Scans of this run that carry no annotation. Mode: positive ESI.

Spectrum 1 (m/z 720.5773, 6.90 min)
306.2297:100 290.2341:64 220.1514:40 122.0314:39 408.2657:27 410.2813:17 307.2328:17 291.2358:16 334.2275:16 192.1176:15 363.2671:14 178.1001:11 378.2554:9 274.2017:8 702.3986:7 277.2002:7 406.2505:7 392.2719:7

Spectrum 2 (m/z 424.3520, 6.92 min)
312.2212:100 313.2246:29 424.3516:24 352.2556:15 200.0895:11 353.2595:4 164.0859:3 139.0874:3

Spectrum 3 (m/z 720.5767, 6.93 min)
306.2295:100 290.2330:61 220.1503:36 122.0317:34 408.2659:25 192.1165:20 334.2270:19 307.2330:18 410.2795:17 291.2381:15 178.1006:14 406.2478:14 669.4052:12 702.4063:11 363.2682:11 378.2515:10 703.3919:10 274.1987:9

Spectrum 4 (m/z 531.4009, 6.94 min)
191.0860:100 237.0638:68 528.5509:24 311.0864:22 225.0265:20 209.0972:19 253.0903:19 529.5521:16 238.0623:13 104.9726:11 192.0897:11 241.0226:10 181.0511:10 531.3983:9 359.0173:7 149.0206:7 239.0779:7 223.0481:6

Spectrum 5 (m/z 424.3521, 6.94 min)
312.2219:100 424.3551:26 200.0893:19 352.2515:11 313.2268:9 123.0158:9 253.1264:8 205.0650:8 353.2595:8 235.1136:7 251.1092:7 149.1079:6 181.0628:6 240.1204:6 237.0946:6 422.3433:5 107.0552:5 145.0799:5

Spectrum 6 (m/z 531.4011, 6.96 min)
191.0854:100 237.0641:37 528.5505:22 311.0876:17 209.0963:15 225.0272:14 253.0917:14 529.5537:14 192.0893:12 238.0664:8 531.3983:8 241.0228:5 239.0770:5 181.0518:5 104.9720:4 223.0483:4 167.0341:3 73.0138:3

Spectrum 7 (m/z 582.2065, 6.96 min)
237.0638:100 238.0653:23 579.4591:16 239.0625:13 580.4617:9 311.0872:6

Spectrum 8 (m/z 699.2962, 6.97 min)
653.2535:100 593.2313:64 654.2538:49 311.2833:47 655.2493:37 621.2274:28 699.2928:26 594.2398:21 595.2309:21 312.2867:14 697.5419:11 622.2327:11 696.6553:11 623.2246:11 656.2568:10 697.6651:10 596.2422:8 268.2513:7

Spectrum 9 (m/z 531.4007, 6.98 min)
191.0855:100 528.5479:18 192.0891:13 237.0646:12 253.0895:11 209.0976:10 529.5507:9 529.4543:5 238.0664:3 225.0286:3 311.0886:3

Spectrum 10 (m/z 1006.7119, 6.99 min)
1006.7137:100 664.3948:66 665.4002:29 679.4156:22 521.3314:12 593.3510:11 678.4113:11 694.4060:9 680.4202:9 648.3942:9 696.4199:7 666.3984:7 608.3715:7 636.3977:6 649.4019:6 274.1631:6 533.2986:6 697.4264:6

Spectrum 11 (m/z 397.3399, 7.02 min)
395.3434:100 394.3400:68 109.0373:46 397.3409:34 97.0354:32 134.0704:14 83.0536:8 173.1104:7 125.1058:7 97.0722:6 123.0543:6 81.0363:6 271.1947:5 123.0900:5 209.0571:5 207.0738:5 135.0932:4 324.2515:4

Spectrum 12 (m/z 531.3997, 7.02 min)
191.0848:100 528.5463:26 253.0904:18 529.5510:17 209.0986:10 192.0879:8 529.4536:5

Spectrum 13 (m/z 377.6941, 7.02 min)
243.1066:100 237.1051:64 105.0422:61 266.1089:42 245.1042:39 236.0970:28 231.1059:13 238.1099:13 375.2776:11 257.1052:10 244.1145:10 122.0702:10 223.1071:7 319.1772:7 375.2349:6 123.0529:6 246.1118:6 229.1116:5

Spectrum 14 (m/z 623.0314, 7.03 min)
623.0319:100 540.0040:83 477.9851:30 558.0154:23 475.9905:20 393.9639:17 455.9833:16 415.9659:12 413.9712:11 331.9443:9 541.0062:9 351.9524:6 289.9314:6 457.9787:5 353.9473:4 290.9159:4 125.9655:4 329.9482:4

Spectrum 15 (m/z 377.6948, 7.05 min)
237.1042:100 243.1060:98 105.0420:95 266.1094:51 245.1033:50 236.0949:22 238.1096:17 375.2776:13 257.1032:12 244.1117:10 289.1663:8 193.0659:8 375.2440:8 267.1163:7 179.0832:7 258.1046:7 166.1050:6 319.2293:6

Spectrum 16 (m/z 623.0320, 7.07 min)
623.0314:100 540.0045:77 477.9861:27 558.0156:26 393.9642:15 475.9899:15 455.9838:13 415.9681:9 413.9708:9 541.0068:8 331.9452:8 351.9530:6 289.9303:5 457.9804:4 353.9504:4

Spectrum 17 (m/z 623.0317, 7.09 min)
623.0311:100 540.0035:81 477.9851:31 558.0142:25 393.9644:18 475.9897:17 455.9831:15 413.9709:11 415.9672:11 331.9446:10 541.0080:7 351.9531:6 457.9802:6 289.9315:4 290.9152:4

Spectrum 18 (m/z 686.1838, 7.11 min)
355.0616:100 299.0510:86 223.0475:74 356.0630:36 284.9971:34 225.0270:33 357.0608:26 371.0923:23 300.0515:22 281.0396:19 359.0196:19 429.0837:17 297.0709:16 224.0491:15 301.0500:12 430.0821:9 684.6636:8 282.0406:7

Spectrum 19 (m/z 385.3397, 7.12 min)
109.0370:100 97.0353:58 385.3393:35 123.0541:17 367.3277:10 95.0555:9 110.0403:8 163.0902:6 159.0950:6 135.0924:6 109.0735:5 147.0937:5 133.0766:5 107.0577:5 149.1105:5 81.0381:5 98.0387:4 173.1109:4

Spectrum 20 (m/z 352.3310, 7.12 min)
73.0128:100 99.0331:52 74.9929:49 91.0263:35 97.0708:34 105.0444:32 87.0309:27 58.9978:26 83.0534:20 119.0622:16 69.0367:15 111.0886:14 98.0307:14 161.1130:13 95.0554:13 329.3138:12 127.0686:11 116.0472:10

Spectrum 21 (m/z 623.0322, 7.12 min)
623.0317:100 540.0040:80 477.9859:30 558.0148:26 475.9899:16 393.9647:15 455.9832:15 415.9670:10 541.0056:9 413.9711:9 331.9444:8 351.9517:7 457.9792:4 395.9593:4

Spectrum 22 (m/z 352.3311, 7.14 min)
73.0134:100 99.0336:64 74.9928:41 91.0269:35 97.0718:33 87.0309:28 93.0063:26 58.9969:17 329.3128:17 119.0620:17 105.0457:16 83.0537:14 111.0887:13 74.0152:12 85.0158:10 98.0293:10 116.0439:9 175.1306:9

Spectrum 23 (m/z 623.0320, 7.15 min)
623.0311:100 540.0034:77 477.9841:27 558.0146:26 475.9893:15 393.9640:15 455.9824:13 413.9720:11 415.9664:10 331.9443:8 541.0076:8 351.9530:6 457.9792:4 289.9318:4 395.9614:3

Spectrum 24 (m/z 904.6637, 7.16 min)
904.6627:100 627.2375:10 633.3088:7 616.3926:5 567.2126:4 503.3073:4 626.2307:3 628.2387:3 262.1285:3 629.2418:3 224.1490:3 376.2026:2 902.6498:2 634.3188:2 559.2746:2 617.3977:2 568.2204:2 429.0821:2

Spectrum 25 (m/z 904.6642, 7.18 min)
904.6631:100 627.2365:10 633.3083:6 567.2134:5 616.3953:4 628.2366:4 224.1485:4 262.1307:4 626.2279:3 629.2428:3 503.3059:3 429.0822:3 568.2132:3 634.3125:2 355.0624:2 299.0509:2 376.2016:2 559.2720:2

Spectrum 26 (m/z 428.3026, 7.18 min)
428.3024:100 168.0372:7 356.2066:6 134.0721:5 170.0334:2 357.2137:2 426.3339:2 398.2968:2 358.2112:2 165.0683:1 359.2113:1 123.0164:1 169.0411:1 230.0986:1 135.0747:1 318.1711:1 205.1043:1 394.3317:1

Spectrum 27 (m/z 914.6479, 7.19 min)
914.6470:100 616.3882:7 262.1285:4 224.1478:3 617.3910:3 503.3074:3 376.2000:3 366.1781:3 479.2682:2 321.2321:2 597.0982:2 801.5632:2 912.7045:2 210.1331:1 633.0582:1 239.0711:1 759.4992:1 377.2326:1

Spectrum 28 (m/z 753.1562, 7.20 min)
753.1555:100 750.5887:10 357.0604:7 751.5889:6 223.0474:5 299.0510:5 355.0596:5 356.0610:4 399.2999:4 301.0474:4 633.3087:3 225.0414:3 300.0533:3 284.9983:2 417.0310:2 167.0346:2 359.0216:2 281.0403:2

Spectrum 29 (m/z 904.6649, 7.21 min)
904.6629:100 627.2365:10 633.3081:8 224.1485:5 616.3940:4 567.2141:4 628.2376:4 559.2684:3 634.3092:3 626.2304:3 262.1289:3 503.3068:3 629.2353:3 569.2106:2 376.2000:2 568.2207:2 355.0608:2 902.6409:2

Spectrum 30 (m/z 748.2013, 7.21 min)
355.0623:100 299.0509:84 223.0473:69 359.0198:40 284.9988:34 371.0923:33 356.0616:31 225.0277:31 415.0314:27 281.0398:22 300.0510:20 357.0590:20 297.0723:19 344.9687:17 149.0211:17 167.0345:16 224.0466:16 301.0491:13

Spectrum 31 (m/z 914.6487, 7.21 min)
914.6502:100 616.3945:10 376.2038:6 503.3105:4 262.1284:4 617.3965:4 597.0956:3 224.1486:3 479.2720:3 366.1781:3 633.0683:2 239.0765:2 912.6954:2 674.4622:2 210.1324:2 321.2287:1 504.3087:1 246.1307:1

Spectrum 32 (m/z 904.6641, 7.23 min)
904.6635:100 627.2343:9 633.3083:6 224.1493:5 616.3901:5 503.3054:5 567.2178:4 617.4013:4 626.2318:4 262.1284:3 559.2666:3 629.2352:3 628.2352:3 634.3113:3 376.2036:2 568.2194:2 595.0904:2 569.2156:2

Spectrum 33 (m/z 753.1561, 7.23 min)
753.1547:100 750.5871:16 751.5936:11 399.3044:5 299.0531:4 670.5023:3 223.0487:3 633.3026:3 357.0612:3 355.0594:3 300.0515:2 573.2852:2 301.0505:2 356.0605:2 648.5158:2 227.0238:2 417.0351:2 284.9993:1

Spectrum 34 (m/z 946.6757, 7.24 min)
946.6750:100 616.3901:9 262.1277:5 376.2044:5 503.3070:4 617.3979:3 944.6926:3 833.5902:2 355.2749:2 706.4797:2 224.1475:1 263.1309:1 943.6859:1 900.6720:1 676.4199:1 474.2993:1 377.2115:1 504.3053:1

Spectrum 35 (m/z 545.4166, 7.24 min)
191.0850:100 545.4161:14 192.0896:10 542.5665:5 267.1060:3 543.5682:3 223.1143:3

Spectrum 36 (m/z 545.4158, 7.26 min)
191.0850:100 192.0887:11 545.4136:11 542.5655:6 267.1073:5

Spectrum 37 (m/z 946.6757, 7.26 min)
946.6747:100 262.1294:5 616.3920:5 503.3077:4 376.2037:4 944.6936:3 224.1492:2 617.3943:2 377.2071:1 355.2763:1 263.1308:1 504.3095:1 706.4802:1 353.2589:1 833.5967:1 225.1521:1 324.1683:1 370.2479:1

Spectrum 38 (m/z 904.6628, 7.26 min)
904.6650:100 627.2382:8 616.3931:6 224.1477:6 567.2162:4 633.3039:4 626.2315:4 503.3089:3 628.2395:3 629.2316:3 262.1276:2 617.3998:2 376.2055:2 569.2133:2 664.4773:2 504.3095:1 568.2169:1 377.2099:1

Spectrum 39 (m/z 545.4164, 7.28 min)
191.0853:100 192.0892:11 545.4151:10 267.1071:4 542.5652:3

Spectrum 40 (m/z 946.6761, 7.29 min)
946.6752:100 262.1277:7 616.3965:6 376.2006:3 503.3065:3 224.1487:3 944.6937:3 617.3992:2 833.5809:1 504.3137:1 834.5869:1 944.6192:1 943.6975:1 706.4899:1 355.2734:1 408.2088:1 437.2599:1 505.3286:1

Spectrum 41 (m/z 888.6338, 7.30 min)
632.3873:100 633.3923:34 886.6890:12 634.3956:6 888.6339:3

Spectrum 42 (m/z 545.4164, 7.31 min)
191.0853:100 545.4146:12 192.0889:12 267.1070:4 542.5642:3

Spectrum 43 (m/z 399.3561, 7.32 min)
109.0367:100 97.0353:34 399.3542:29 123.0542:10 123.0900:10 109.0732:9 163.1268:8 381.3404:8 147.0938:7 123.0143:6 255.1949:6 81.0371:6 197.0600:6 149.0752:6 159.0966:6 241.1779:5 179.1625:5 137.1081:5

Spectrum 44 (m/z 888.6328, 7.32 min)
632.3879:100 633.3906:39 886.6866:15 634.3964:6 224.1476:4 888.6314:4 519.3005:3

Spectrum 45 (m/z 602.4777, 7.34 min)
374.2591:100 375.2625:22 116.0436:12 602.4789:12 600.5523:4 98.0306:3 599.5381:3

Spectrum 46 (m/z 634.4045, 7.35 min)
634.4036:100 239.0738:60 366.1800:50 479.2688:22 224.1502:18 367.1823:12 631.4871:9 480.2743:7 123.0155:6 632.4860:6 240.0801:6 156.1155:5 263.1508:5 323.2081:4 632.6377:4 559.2729:3 225.1544:3 121.0386:3

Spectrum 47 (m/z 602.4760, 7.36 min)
374.2592:100 375.2623:25 116.0433:19 602.4796:10 98.0302:5 359.2127:3 376.2632:3

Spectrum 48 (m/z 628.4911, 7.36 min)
374.2586:100 375.2619:28 625.5020:27 116.0436:20 626.5051:14 628.4966:12 98.0310:5 376.2662:5

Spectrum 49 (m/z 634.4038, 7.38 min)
634.4042:100 366.1799:57 239.0737:45 479.2683:25 631.4942:15 224.1500:14 367.1895:8 240.0749:7 632.4967:6 480.2705:5 559.2605:5 632.5792:5 263.1464:4 307.1393:4 305.2001:3 619.2938:3 368.1887:3 377.2628:3

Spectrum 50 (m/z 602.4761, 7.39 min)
374.2596:100 375.2627:28 116.0436:22 602.4766:12 359.2101:5 98.0304:4

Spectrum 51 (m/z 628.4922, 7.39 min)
374.2588:100 375.2624:27 116.0435:16 625.5024:15 628.4927:10 626.5023:7 376.2657:3

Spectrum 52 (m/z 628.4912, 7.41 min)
374.2592:100 375.2623:23 116.0438:16 628.4897:10 625.5005:9 626.5062:4 98.0309:4 376.2661:3

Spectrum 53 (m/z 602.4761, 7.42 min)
374.2591:100 375.2613:21 116.0435:16 359.2106:11 602.4755:9 98.0308:6 583.4668:3

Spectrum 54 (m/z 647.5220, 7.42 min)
390.2532:100 346.2630:95 647.5198:75 337.2249:73 319.2140:58 290.2340:56 367.2371:47 320.2213:46 645.5085:38 221.1351:35 116.0429:34 207.1190:34 207.0804:32 629.5086:31 644.5488:31 233.1723:29 374.2585:26 235.1498:25

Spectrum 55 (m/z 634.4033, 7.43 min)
634.4032:100 366.1799:55 239.0748:47 479.2693:26 631.4936:13 224.1500:9 367.1827:8 632.4923:7 240.0788:6 377.2675:5 480.2643:5 375.2600:5 559.2648:4 376.2676:4 355.2455:4 632.5978:4 156.1166:3 246.1297:3

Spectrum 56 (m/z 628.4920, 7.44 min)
374.2589:100 375.2628:25 116.0434:16 628.4903:9 625.5023:8 98.0307:4

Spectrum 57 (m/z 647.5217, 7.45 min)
390.2543:100 647.5197:76 319.2147:75 346.2639:70 337.2246:66 320.2199:61 367.2361:58 290.2332:46 629.5125:45 207.1181:42 116.0431:39 221.1358:38 335.2116:34 264.1564:32 277.1650:32 291.1801:32 338.2265:25 372.2439:25

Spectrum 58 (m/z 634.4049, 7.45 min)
634.4026:100 239.0736:57 366.1800:55 479.2709:24 224.1482:19 631.4923:13 367.1833:9 246.1320:8 632.5078:7 376.2677:7 375.2627:6 240.0804:6 559.2670:5 156.1145:5 480.2709:5 124.9949:4 632.5852:4 225.1545:4

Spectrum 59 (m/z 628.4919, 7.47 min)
374.2593:100 375.2627:23 116.0435:17 628.4914:9 625.5027:6 98.0306:4 626.5059:4 376.2655:3

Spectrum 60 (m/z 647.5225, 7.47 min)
647.5186:100 319.2145:97 337.2253:86 320.2206:79 390.2542:77 367.2383:69 290.2341:65 207.1180:63 221.1352:56 233.1729:50 629.5145:50 278.1729:47 346.2623:46 291.1823:42 193.1024:40 335.2110:37 264.1558:37 349.2267:36

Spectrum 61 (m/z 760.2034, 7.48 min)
355.0612:100 223.0478:63 299.0501:57 356.0623:39 371.0930:30 359.0190:24 225.0263:23 284.9977:23 357.0599:21 429.0841:19 281.0386:17 300.0515:16 224.0487:14 297.0714:12 372.0923:10 373.0863:10 301.0475:10 266.9861:9

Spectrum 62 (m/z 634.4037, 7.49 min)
634.4031:100 366.1808:50 239.0734:45 479.2697:18 224.1471:11 367.1813:11 631.4999:7 246.1312:6 480.2754:6 156.1158:5 240.0766:4 124.9955:4 631.1292:4 559.2699:4 632.4833:3 225.1485:3 353.1490:3 376.2662:2

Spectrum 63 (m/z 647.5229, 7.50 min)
337.2254:100 319.2131:93 647.5229:91 320.2204:89 207.1175:72 629.5117:70 221.1344:64 367.2372:55 233.1722:49 278.1719:44 193.1012:38 235.1528:37 291.1824:37 335.2097:37 179.0841:33 277.1643:31 349.2232:29 264.1561:28

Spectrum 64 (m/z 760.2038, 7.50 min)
355.0612:100 299.0503:68 223.0475:61 356.0619:39 371.0938:32 359.0204:25 284.9975:23 225.0271:22 357.0604:22 281.0390:18 300.0506:18 429.0835:18 224.0485:13 297.0720:12 372.0931:11 430.0861:9 301.0479:9 360.0197:8

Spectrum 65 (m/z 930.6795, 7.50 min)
930.6782:100 928.6628:41 635.3766:27 602.3770:23 603.3819:23 417.2681:23 636.3840:14 544.3708:12 620.3907:12 445.2946:11 618.3715:10 531.3388:10 688.4164:10 366.1702:9 308.1361:9 604.3875:8 650.3977:8 912.6602:7

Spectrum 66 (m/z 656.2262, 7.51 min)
237.0639:100 238.0645:18 239.0636:11 116.0438:7 654.6522:6 311.0867:5 654.6120:5 374.2589:4 388.3494:4 163.0400:4

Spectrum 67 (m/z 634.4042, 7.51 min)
634.4044:100 239.0731:54 366.1803:39 479.2701:25 224.1476:9 240.0791:7 367.1820:6 480.2740:6 246.1322:5 631.5186:4 559.2682:4 631.4810:4 355.2517:4 632.5999:3 632.5305:3 156.1152:3 619.2905:3 247.1352:2

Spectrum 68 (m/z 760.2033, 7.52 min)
355.0611:100 299.0499:64 223.0474:60 356.0626:33 371.0933:32 284.9980:25 359.0211:23 225.0280:22 357.0604:21 429.0833:19 281.0392:18 300.0504:17 372.0949:12 297.0710:11 224.0481:11 373.0880:9 301.0488:9 360.0216:8

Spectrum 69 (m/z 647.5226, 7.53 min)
337.2242:100 319.2143:89 647.5204:85 367.2366:79 320.2193:77 629.5083:62 233.1723:53 207.1172:47 193.1016:46 249.1316:41 179.0853:40 277.1645:36 263.1462:36 250.1407:33 349.2262:33 221.1355:31 291.1838:30 338.2318:29

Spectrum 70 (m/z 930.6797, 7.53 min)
930.6788:100 602.3774:29 417.2652:26 635.3759:25 603.3829:20 928.6662:18 445.2990:14 620.3882:14 366.1702:12 531.3376:12 636.3781:11 544.3676:11 618.3708:10 334.1772:10 650.3973:9 632.3857:8 418.2706:7 319.2269:7

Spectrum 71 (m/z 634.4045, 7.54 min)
634.4036:100 366.1802:51 239.0740:48 479.2676:24 224.1477:14 367.1856:12 246.1326:8 240.0784:5 480.2718:5 631.4864:3 632.6027:3 225.1544:3 559.2734:3 632.4919:3 619.2888:2 368.1922:2 264.1470:2 631.5357:2

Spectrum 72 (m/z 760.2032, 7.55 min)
355.0613:100 299.0499:67 223.0473:62 356.0621:35 371.0929:33 284.9972:26 225.0276:24 281.0378:23 359.0210:23 357.0592:21 429.0826:21 300.0518:17 297.0706:13 372.0935:11 224.0488:11 301.0491:11 373.0876:7 430.0817:7

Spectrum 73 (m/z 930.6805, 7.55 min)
930.6783:100 602.3763:31 635.3754:29 417.2686:28 603.3837:20 445.2973:17 620.3897:17 928.6633:16 544.3701:12 636.3835:12 618.3761:12 531.3404:11 334.1744:11 632.3890:9 418.2691:9 650.3998:9 192.1173:9 319.2254:8

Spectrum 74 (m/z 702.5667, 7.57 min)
702.5656:100 375.2666:77 374.2593:58 407.2585:55 434.2795:16 392.2699:14 699.5746:13 390.2548:13 376.2686:12 164.0833:12 290.2344:12 220.1508:12 700.5529:12 248.1819:10 408.2638:9 355.0605:8 373.2508:8 685.5579:7

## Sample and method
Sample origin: Moorena bouillonii
Instrument: impact HD
Extract: dichloromethane-methanol (2:1)
Shrimp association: shrimp
Latitude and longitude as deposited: 10.55 N, 72.62 E
Material: cyanobacterial biomass
Setting: Lakshadweep Islands
Data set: Moorena bouillonii extracts
MassIVE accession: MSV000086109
